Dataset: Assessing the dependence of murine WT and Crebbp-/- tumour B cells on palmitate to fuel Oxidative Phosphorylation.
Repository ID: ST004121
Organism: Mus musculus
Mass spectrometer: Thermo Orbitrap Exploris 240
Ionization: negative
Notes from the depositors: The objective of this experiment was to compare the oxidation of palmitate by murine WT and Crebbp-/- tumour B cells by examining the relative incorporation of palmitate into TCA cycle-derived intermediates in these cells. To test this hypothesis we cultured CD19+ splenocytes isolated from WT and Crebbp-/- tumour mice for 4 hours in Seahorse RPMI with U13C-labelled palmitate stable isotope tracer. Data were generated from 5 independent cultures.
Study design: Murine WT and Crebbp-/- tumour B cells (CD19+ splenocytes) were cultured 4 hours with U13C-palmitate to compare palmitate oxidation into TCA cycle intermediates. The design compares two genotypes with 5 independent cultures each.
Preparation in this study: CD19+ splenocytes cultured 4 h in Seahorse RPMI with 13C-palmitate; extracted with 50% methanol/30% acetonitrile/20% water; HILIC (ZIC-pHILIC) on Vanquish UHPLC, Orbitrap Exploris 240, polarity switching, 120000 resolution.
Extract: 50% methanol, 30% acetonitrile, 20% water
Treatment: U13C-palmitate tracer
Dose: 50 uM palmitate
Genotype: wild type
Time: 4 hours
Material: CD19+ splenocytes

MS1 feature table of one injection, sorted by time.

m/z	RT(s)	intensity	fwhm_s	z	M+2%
225.077	94	1.5e5	13	-	-
239.093	94	1.2e5	12	-	-
227.129	94	1.1e5	15	-	-
169.087	94	9.7e4	7	-	-
113.061	94	8.6e4	24	-	-
317.124	94	7.8e4	6	-	-
223.061	94	7.8e4	4	-	-
326.125	94	5.8e4	12	-	-
255.087	94	5.1e4	7	-	-
541.391	95	5.4e5	5	1	-
311.114	95	3.9e5	6	-	-
171.066	95	3.9e5	12	-	-
296.114	95	3.7e5	4	-	-
243.087	95	3.1e5	12	-	-
226.109	95	2.8e5	6	-	-
101.061	95	2.7e5	7	-	-
297.134	95	2.6e5	6	-	-
199.098	95	2.3e5	15	-	-
187.097	95	2.1e5	5	-	-
327.109	95	2.0e5	4	-	-
217.108	95	2.0e5	4	-	-
227.092	95	2.0e5	18	-	-
209.045	95	2.0e5	4	-	-
241.072	95	1.9e5	5	-	-
156.067	95	1.9e5	7	-	-
213.077	95	1.8e5	8	-	-
513.359	95	1.7e5	5	-	-
181.062	95	1.7e5	4	-	-
199.061	95	1.6e5	6	-	-
170.082	95	1.5e5	7	-	-
312.145	95	1.4e5	6	-	-
254.103	95	1.2e5	14	-	-
316.140	95	1.2e5	3	-	-
143.071	95	1.1e5	15	-	-
324.145	95	9.5e4	5	-	-
130.087	95	8.2e4	33	-	-
231.087	95	7.8e4	6	-	-
105.038	95	7.8e4	56	-	-
173.082	95	7.7e4	17	-	-
198.077	95	7.5e4	9	-	-
211.061	95	7.4e4	6	-	-
277.108	95	6.9e4	7	-	-
229.108	95	6.9e4	6	-	-
155.071	95	6.6e4	5	-	-
408.169	95	6.2e4	4	-	-
233.103	95	5.6e4	5	-	-
154.051	95	4.9e4	18	-	-
116.929	96	6.4e5	4	-	-
154.041	96	3.8e5	40	-	-
140.072	96	3.4e5	15	-	-
157.051	96	3.2e5	16	-	-
201.077	96	2.8e5	10	-	-
215.092	96	2.2e5	17	-	-
389.154	96	2.0e5	4	-	-
185.046	96	1.8e5	10	-	-
242.103	96	1.0e5	26	-	-
329.124	96	1.0e5	12	-	-
259.082	96	7.1e4	10	-	-
216.088	96	5.5e4	16	-	-
267.065	96	5.4e4	8	-	-
394.170	97	6.5e5	9	1	9
184.062	97	4.5e5	17	-	-
244.119	97	2.8e5	8	-	-
205.064	97	2.3e5	9	-	-
215.056	97	2.3e5	17	-	-
159.066	97	2.1e5	37	-	-
282.098	97	1.9e5	6	-	-
372.126	97	1.9e5	10	-	-
229.072	97	1.6e5	17	-	-
189.077	97	1.2e5	12	-	-
605.258	97	8.7e4	11	-	-
90.971	97	7.7e4	20	-	-
188.093	97	7.4e4	18	-	-
159.030	97	5.5e4	8	-	-
187.061	98	2.8e5	13	-	-
173.046	98	2.3e5	17	-	-
98.967	98	8.4e4	25	-	-
184.109	98	7.3e4	29	-	-
169.051	98	7.2e4	22	-	-
174.077	98	7.0e4	8	-	-
114.056	98	5.6e4	59	-	-
186.077	98	5.0e4	19	-	-
430.993	98	5.0e4	21	-	-
91.040	99	1.8e5	55	-	-
147.030	99	1.2e5	20	-	-
79.957	99	1.1e5	26	-	-
119.035	99	1.0e5	24	-	-
166.058	99	7.8e4	23	-	-
203.056	99	7.6e4	13	-	-
166.050	99	7.0e4	6	-	-
402.193	99	5.8e4	5	-	-
207.066	100	1.6e5	11	-	-
378.146	100	1.2e5	33	-	-
308.057	100	1.1e5	17	-	-
116.072	100	7.5e4	59	-	-
126.056	100	5.3e4	26	-	-
111.009	100	5.1e4	19	-	-
537.212	100	3.6e4	13	-	-
179.035	100	8.5e4	19	-	-
164.035	100	7.4e4	27	-	-
358.142	100	5.5e4	12	-	-
172.062	100	5.4e4	15	-	-
299.044	100	4.1e4	11	-	-
519.145	100	3.8e4	12	-	-
134.047	100	3.3e4	40	-	-
191.056	100	3.3e4	6	-	-
183.078	101	2.0e5	7	-	-
380.186	101	9.1e4	12	-	-
580.258	101	8.7e4	18	-	-
357.094	101	4.0e4	34	-	-
627.240	101	3.2e4	12	-	-
162.031	101	3.2e4	10	-	-
165.058	102	1.0e5	11	-	-
379.138	102	1.0e5	30	-	-
124.040	102	6.5e4	50	-	-
127.051	102	5.6e4	29	-	-
250.037	103	2.0e5	42	-	-
133.051	103	1.3e5	22	-	-
135.030	103	6.3e4	16	-	-
255.241	103	5.8e4	12	-	-
207.050	103	4.6e4	42	-	-
632.256	104	2.3e5	29	1	-
421.168	104	2.2e5	34	1	-
118.051	104	1.5e5	19	-	-
505.151	104	7.7e4	29	-	-
350.095	104	5.7e4	18	-	-
110.072	104	4.8e4	17	-	-
209.091	104	3.6e4	11	-	-
439.117	104	3.4e4	25	-	-
288.058	104	3.2e4	9	-	-
168.050	105	4.9e5	22	-	-
102.056	105	2.1e5	34	-	-
82.961	105	9.9e4	25	-	-
395.090	105	7.6e4	36	-	-
191.035	105	6.2e4	24	-	-
140.035	105	5.4e4	14	-	-
266.038	105	3.4e4	12	-	-
166.061	105	3.3e4	9	-	-
166.050	106	9.8e4	23	-	-
654.239	106	5.7e4	17	-	-
72.993	106	3.8e4	45	-	-
240.022	106	3.7e4	18	-	-
162.960	106	3.6e4	35	-	-
566.186	106	3.3e4	22	-	-
343.063	106	3.2e4	10	-	-
206.047	107	6.0e5	44	-	-
272.019	107	1.5e5	39	-	-
268.071	107	1.1e5	18	-	-
100.986	107	1.0e5	287	-	-
527.133	107	7.2e4	30	-	-
883.534	107	3.4e4	29	-	-
355.098	108	4.1e5	40	-	-
399.124	108	8.4e4	35	-	-
843.344	108	5.2e4	22	-	-
270.102	108	3.4e4	24	-	-
90.019	108	3.2e4	24	-	-
106.041	109	1.1e5	6	-	-
166.059	109	8.0e4	21	-	-
349.161	109	5.8e4	19	-	-
610.212	109	4.0e4	34	-	-
738.221	109	3.5e4	11	-	-
461.148	110	3.3e4	13	-	-
122.968	111	5.4e4	32	-	-
92.035	111	5.4e4	33	-	-
377.983	111	3.5e4	25	-	-
76.988	111	3.2e4	7	-	-
363.146	112	1.8e5	21	-	-
356.101	112	4.1e4	15	-	-
220.179	113	6.1e4	57	-	-
160.062	113	4.0e4	46	-	-
125.036	113	3.9e4	18	-	-
149.001	114	4.5e4	19	-	-
556.326	115	3.3e5	5	1	-
165.041	115	2.7e5	4	-	-
584.357	115	2.3e5	6	1	-
107.050	115	3.7e4	49	-	-
772.528	115	3.6e4	5	-	-
822.577	115	3.4e4	6	-	-
485.069	116	3.5e4	12	-	-
93.019	117	3.9e4	26	-	-
90.028	117	3.4e4	22	-	-
357.047	118	8.0e4	22	-	-
857.518	118	3.7e4	22	-	-
448.179	118	3.3e4	16	-	-
92.022	119	5.6e4	26	-	-
356.101	119	5.1e4	16	-	-
834.529	120	1.6e5	56	-	-
165.058	120	1.4e5	10	-	-
288.058	120	3.5e4	34	-	-
226.929	120	3.2e4	13	-	-
887.558	121	3.7e4	18	-	-
220.062	122	1.4e5	23	-	-
312.011	122	1.1e5	38	-	-
483.106	122	3.6e4	12	-	-
89.043	123	6.4e5	33	-	-
149.108	123	5.5e5	7	-	-
71.014	123	2.1e5	4	-	-
290.029	123	1.2e5	41	-	-
836.542	124	5.5e4	25	-	-
172.958	124	1.6e5	32	-	-
